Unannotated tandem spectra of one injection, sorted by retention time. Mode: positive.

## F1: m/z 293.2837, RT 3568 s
59.0021 = 0.112,
70.9780 = 0.047,
81.0510 = 0.048,
95.0200 = 0.044,
100.9870 = 1.000,
102.0261 = 0.082,
109.1060 = 0.049,
123.1290 = 0.118,
149.0100 = 0.073,
162.9391 = 0.075,
195.1871 = 0.041,
207.0130 = 0.046,
208.9910 = 0.051,
275.1301 = 0.119

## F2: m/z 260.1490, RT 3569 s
54.9151 = 0.226,
99.0250 = 0.078,
101.0310 = 0.067,
109.0220 = 0.074,
111.0780 = 0.097,
113.1350 = 1.000,
171.0141 = 0.058,
174.1361 = 0.059,
183.0610 = 0.068,
204.1511 = 0.101,
206.9321 = 0.091,
214.0671 = 0.096,
241.8210 = 0.084,
242.1891 = 0.086

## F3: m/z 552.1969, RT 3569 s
149.0490 = 0.320,
166.9870 = 0.253,
221.0730 = 0.922,
222.0681 = 0.454,
223.0761 = 0.543,
225.1320 = 0.620,
227.0550 = 0.379,
239.0780 = 1.000,
240.0610 = 0.493,
241.1040 = 0.873,
295.1421 = 0.286,
297.0941 = 0.498,
300.9791 = 0.418,
371.0460 = 0.568

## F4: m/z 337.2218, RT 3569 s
68.9130 = 0.148,
87.0160 = 0.138,
100.9991 = 1.000,
111.0061 = 0.388,
122.9191 = 0.131,
149.1271 = 0.183,
171.1281 = 0.340,
196.8200 = 0.195,
253.0760 = 0.107,
256.2640 = 0.365,
257.1530 = 0.140,
260.1330 = 0.171,
311.1900 = 0.160,
320.0980 = 0.222

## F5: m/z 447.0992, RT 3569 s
57.0061 = 0.257,
71.0430 = 0.279,
72.9780 = 0.319,
85.0930 = 0.211,
91.0881 = 0.296,
98.9561 = 0.478,
148.9810 = 1.000,
166.9881 = 0.184,
224.9990 = 0.143,
342.9770 = 0.271,
359.0920 = 0.247,
360.0161 = 0.225,
360.8400 = 0.607,
361.1970 = 0.542

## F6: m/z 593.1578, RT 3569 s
225.0151 = 0.619,
226.8580 = 0.373,
238.9731 = 0.902,
285.0640 = 0.361,
345.3270 = 0.368,
355.1790 = 1.000,
405.8050 = 0.403,
454.4600 = 0.287,
476.8961 = 0.297,
515.1230 = 0.291,
525.5350 = 0.580,
538.4391 = 0.298,
557.2360 = 0.361,
574.9521 = 0.372

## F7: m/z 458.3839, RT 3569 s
101.0590 = 0.128,
127.0990 = 1.000,
153.0891 = 0.208,
177.0341 = 0.210,
180.9440 = 0.435,
203.1700 = 0.419,
216.9571 = 0.216,
269.9120 = 0.151,
351.3830 = 0.133,
375.3820 = 0.163,
422.0960 = 0.157,
422.7280 = 0.150,
440.2580 = 0.141,
444.4710 = 0.133

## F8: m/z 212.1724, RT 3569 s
55.0060 = 0.519,
89.1241 = 0.382,
98.0640 = 0.580,
106.0430 = 0.431,
107.0241 = 0.468,
108.9670 = 0.473,
124.1241 = 0.452,
130.1400 = 0.699,
138.1031 = 0.389,
139.0690 = 0.349,
152.1410 = 0.974,
185.9020 = 0.331,
194.1601 = 0.860,
201.9740 = 1.000

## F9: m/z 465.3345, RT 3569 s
73.0000 = 0.266,
168.9900 = 0.151,
238.8770 = 0.126,
342.9700 = 0.133,
343.8950 = 0.223,
360.1250 = 0.261,
360.7630 = 0.130,
361.1281 = 0.152,
362.0820 = 1.000,
401.0780 = 0.170,
429.0910 = 0.132,
431.0381 = 0.139,
431.8640 = 0.318,
432.2720 = 0.252

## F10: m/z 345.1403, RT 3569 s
204.1250 = 0.253,
222.0170 = 1.000,
254.9451 = 0.043,
345.1451 = 0.846

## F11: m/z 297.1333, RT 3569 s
54.9480 = 0.665,
56.9980 = 0.145,
68.9310 = 0.121,
73.0241 = 0.211,
78.9780 = 0.075,
81.0161 = 0.416,
91.0140 = 0.261,
223.2440 = 0.077,
225.0530 = 0.479,
226.0400 = 0.219,
226.9960 = 1.000,
229.0381 = 0.218,
280.9861 = 0.138,
282.9571 = 0.193

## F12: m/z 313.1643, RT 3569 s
90.9891 = 1.000,
99.0540 = 0.106,
149.0470 = 0.490

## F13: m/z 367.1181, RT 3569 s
56.9910 = 0.071,
58.9840 = 0.167,
70.9960 = 0.060,
84.9770 = 0.142,
226.0000 = 0.647,
244.0370 = 1.000,
244.8380 = 0.050,
251.0981 = 0.054,
261.9991 = 0.041,
264.9111 = 0.041,
279.1161 = 0.043,
348.8391 = 0.059

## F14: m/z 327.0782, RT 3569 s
56.9441 = 0.097,
73.0401 = 0.107,
98.9130 = 0.359,
108.9580 = 0.095,
174.9481 = 0.095,
221.1290 = 0.598,
224.9950 = 0.349,
233.0741 = 0.106,
234.0531 = 0.106,
239.1320 = 1.000,
251.1951 = 0.059,
252.0380 = 0.115,
275.2350 = 0.073,
310.1430 = 0.072

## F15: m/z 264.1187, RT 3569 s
82.9480 = 0.082,
84.9820 = 0.083,
93.0041 = 0.115,
101.0720 = 0.073,
115.0550 = 0.077,
138.1271 = 0.075,
144.9050 = 0.082,
161.0141 = 0.071,
188.0700 = 0.146,
204.0151 = 0.511,
205.9530 = 0.111,
218.0051 = 0.160,
222.0621 = 1.000,
246.2000 = 0.207

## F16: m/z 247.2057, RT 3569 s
56.9810 = 0.117,
100.0320 = 0.213,
115.0620 = 0.183,
119.1500 = 0.247,
121.1560 = 0.171,
131.1090 = 0.109,
134.9801 = 0.189,
147.0770 = 0.150,
161.0831 = 0.114,
163.0120 = 0.183,
201.1711 = 0.185,
219.2361 = 0.117,
224.0540 = 1.000,
229.1371 = 0.214

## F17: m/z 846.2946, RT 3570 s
107.9341 = 0.489,
149.0460 = 0.289,
166.9160 = 0.268,
221.0380 = 0.528,
225.0631 = 0.521,
239.1580 = 0.233,
299.1540 = 1.000,
358.7811 = 0.267,
465.2610 = 0.197,
475.2220 = 0.407,
501.0891 = 0.230,
588.5720 = 0.320,
600.7470 = 0.201,
660.2310 = 0.246

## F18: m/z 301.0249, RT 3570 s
54.9891 = 0.258,
56.9410 = 0.186,
113.1060 = 0.295,
126.0690 = 0.288,
133.1571 = 0.210,
211.2000 = 0.421,
214.0160 = 0.201,
214.8920 = 0.547,
215.9410 = 0.241,
241.9540 = 1.000,
254.9780 = 0.670,
259.8530 = 0.362,
282.9850 = 0.381,
284.8720 = 0.291

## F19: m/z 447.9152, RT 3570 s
90.9380 = 0.650,
92.0950 = 0.201,
98.9440 = 1.000,
148.8471 = 0.355,
150.0560 = 0.195,
167.0730 = 0.331,
208.9950 = 0.828,
320.9241 = 0.689,
343.9160 = 0.249,
359.1900 = 0.442,
360.8750 = 0.355,
361.2270 = 0.219,
361.8040 = 0.573,
362.1310 = 0.660

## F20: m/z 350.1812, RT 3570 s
56.9770 = 0.542,
89.0460 = 0.381,
99.0081 = 0.796,
133.0460 = 0.308,
147.0430 = 0.807,
170.9391 = 1.000,
205.7650 = 0.433,
209.0690 = 0.375,
226.9581 = 0.282,
228.9540 = 0.710,
229.8940 = 0.282,
230.2290 = 0.289,
248.2270 = 0.243,
321.0921 = 0.330

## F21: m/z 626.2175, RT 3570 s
167.0310 = 0.330,
221.0150 = 0.954,
223.0450 = 0.582,
225.0750 = 0.870,
225.9760 = 0.200,
226.9980 = 0.550,
239.0470 = 1.000,
239.9890 = 0.462,
241.0170 = 0.485,
295.0200 = 0.482,
296.0600 = 0.254,
296.9871 = 0.614,
299.0230 = 0.311,
371.1320 = 0.314

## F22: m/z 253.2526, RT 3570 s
56.9400 = 0.481,
69.0420 = 0.277,
81.0610 = 0.250,
95.0580 = 0.339,
98.9870 = 1.000,
109.0420 = 0.338,
111.1321 = 0.167,
123.0480 = 0.293,
137.0440 = 0.294,
140.9971 = 0.777,
179.0350 = 0.229,
197.1051 = 0.937,
229.0510 = 0.194,
235.0511 = 0.197

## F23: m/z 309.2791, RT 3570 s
56.9350 = 0.122,
58.9930 = 1.000,
117.0600 = 0.057,
123.0311 = 0.057,
291.1880 = 0.083

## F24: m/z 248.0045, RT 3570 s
54.9280 = 0.371,
82.8961 = 0.343,
99.0561 = 0.691,
105.1120 = 0.360,
107.0500 = 0.525,
119.1111 = 0.718,
137.0610 = 0.450,
160.0050 = 0.440,
164.0030 = 0.975,
171.1910 = 0.346,
177.9330 = 0.418,
188.7740 = 0.357,
225.0690 = 1.000,
230.0450 = 0.824

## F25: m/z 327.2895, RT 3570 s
56.9170 = 0.078,
84.9671 = 0.046,
95.0310 = 0.043,
98.9641 = 1.000,
152.9341 = 0.166,
171.0540 = 0.052,
174.8551 = 0.104,
215.1100 = 0.109,
228.1041 = 0.074,
232.9821 = 0.337,
251.0190 = 0.232,
309.2720 = 0.048

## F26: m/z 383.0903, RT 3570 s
113.0640 = 0.202,
142.0230 = 0.233,
216.1041 = 0.323,
241.9661 = 0.856,
249.1220 = 0.248,
260.1281 = 0.345,
264.1620 = 0.251,
281.0420 = 0.192,
310.9270 = 0.313,
319.0980 = 0.216,
327.0600 = 1.000,
327.3940 = 0.370,
344.9940 = 0.200,
355.0050 = 0.451

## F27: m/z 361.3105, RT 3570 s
57.0561 = 0.467,
73.0561 = 0.340,
80.9830 = 0.181,
97.0680 = 0.181,
98.9730 = 0.318,
100.9370 = 0.206,
111.0280 = 0.158,
123.1630 = 0.210,
128.9070 = 1.000,
138.9271 = 0.178,
163.1321 = 0.239,
184.9261 = 0.393,
299.0460 = 0.219,
325.2451 = 0.258

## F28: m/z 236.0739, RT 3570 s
55.9350 = 0.158,
56.9360 = 0.553,
58.0250 = 0.209,
59.0420 = 0.122,
89.0310 = 0.065,
94.9660 = 0.276,
104.0590 = 0.198,
140.9790 = 0.360,
159.0321 = 0.075,
162.9940 = 0.070,
171.0320 = 0.074,
179.1630 = 0.101,
180.0260 = 0.315,
218.9520 = 1.000

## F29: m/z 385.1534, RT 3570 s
91.0440 = 0.226,
149.0150 = 0.263,
161.8580 = 0.346,
167.0470 = 0.213,
218.0250 = 0.214,
223.0171 = 0.332,
224.8601 = 0.418,
225.2500 = 0.229,
227.0330 = 1.000,
240.8180 = 0.212,
241.1200 = 0.229,
245.9260 = 0.511,
297.0970 = 0.202,
301.2071 = 0.245

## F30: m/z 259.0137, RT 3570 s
54.9181 = 0.330,
99.0480 = 0.550,
100.9060 = 0.328,
111.1140 = 0.461,
128.9321 = 0.634,
159.0260 = 1.000,
166.9570 = 0.444,
175.1170 = 0.351,
177.0731 = 0.312,
183.0631 = 0.328,
213.0711 = 0.480,
214.8161 = 0.400,
231.0990 = 0.406,
259.0150 = 0.623

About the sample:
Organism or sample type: Homo sapiens
MS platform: Orbitrap Eclipse
Method: MS/MS in quadrupole linear ion trap
Material: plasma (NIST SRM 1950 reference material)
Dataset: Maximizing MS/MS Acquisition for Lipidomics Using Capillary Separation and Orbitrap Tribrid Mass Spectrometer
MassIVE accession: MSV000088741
